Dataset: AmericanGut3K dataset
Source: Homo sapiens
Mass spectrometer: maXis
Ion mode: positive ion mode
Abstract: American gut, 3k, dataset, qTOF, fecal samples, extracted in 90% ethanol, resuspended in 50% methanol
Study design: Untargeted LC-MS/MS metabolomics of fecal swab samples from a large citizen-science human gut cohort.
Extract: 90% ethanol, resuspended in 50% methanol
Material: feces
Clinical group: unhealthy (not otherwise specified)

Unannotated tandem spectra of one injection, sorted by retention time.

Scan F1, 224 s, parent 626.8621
mz;RA
103.0372;10000
133.0843;3618
147.0629;3450
177.1095;3386
624.0359;3013
89.0581;2659
191.0886;1729
87.0430;1510
221.1377;1378
163.0944;1366

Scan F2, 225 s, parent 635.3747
mz;RA
635.3741;10000
103.0379;5430
133.0838;2024
626.8637;1975
89.0582;1832
177.1104;1647
191.0881;1459
147.0643;1212
629.3414;1208
627.3661;1193

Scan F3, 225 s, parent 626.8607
mz;RA
103.0371;10000
133.0831;2739
235.1146;2188
147.0640;1836
89.0588;1782
623.0354;1650
191.0892;1440
624.0304;1387
87.0425;1133
177.1123;1030

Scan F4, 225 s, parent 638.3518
mz;RA
103.0373;10000
635.3745;6772
638.3539;5166
635.8784;4700
89.0580;3215
147.0629;2771
636.3804;2345
133.0849;2113
235.1155;2053
191.0883;1576

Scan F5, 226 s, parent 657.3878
mz;RA
657.3868;10000
103.0374;4646
133.0848;3125
89.0578;2578
655.3530;1832
648.8771;1771
177.1102;1750
649.3820;1461
147.0635;1411
87.0425;1252

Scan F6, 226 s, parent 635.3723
mz;RA
635.3749;10000
103.0373;7432
133.0852;3152
235.1193;1799
629.3441;1686
147.0616;1473
89.0595;1412
87.0423;1375
151.0701;1290
173.0793;1223

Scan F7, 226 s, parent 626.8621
mz;RA
103.0376;10000
624.0338;5659
623.0341;4729
133.0831;3860
235.1193;3240
301.1556;2712
89.0588;2108
303.1831;2108
81.0331;2094
147.0643;2062

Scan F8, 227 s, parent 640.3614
mz;RA
133.0846;10000
103.0364;9824
637.8539;4346
638.3618;4077
177.1105;3750
147.0638;3574
89.0573;3411
235.1169;3025
191.0929;2441
87.0417;2242

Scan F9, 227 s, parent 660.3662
mz;RA
103.0365;10000
660.3657;6392
657.3894;5464
657.8898;4009
658.3912;3306
89.0572;2551
133.0838;2529
235.1126;1837
147.0643;1497
648.8722;1453

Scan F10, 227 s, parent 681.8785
mz;RA
679.4012;10000
681.8800;8823
679.9043;6724
103.0368;4248
133.0842;2325
89.0590;2197
670.8898;1630
147.0640;1411
87.0427;1180
177.1098;1052

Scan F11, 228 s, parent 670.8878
mz;RA
103.0371;10000
89.0573;3201
133.0843;2296
235.1157;2236
147.0633;2197
177.1105;1711
670.8919;1604
261.1307;1490
324.6944;1483
191.0864;1392

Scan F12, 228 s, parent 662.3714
mz;RA
103.0373;10000
659.8655;6411
89.0594;2646
660.3672;2426
133.0847;2312
177.1110;2242
660.8643;1659
173.0782;1558
124.0779;1203
147.0634;1121
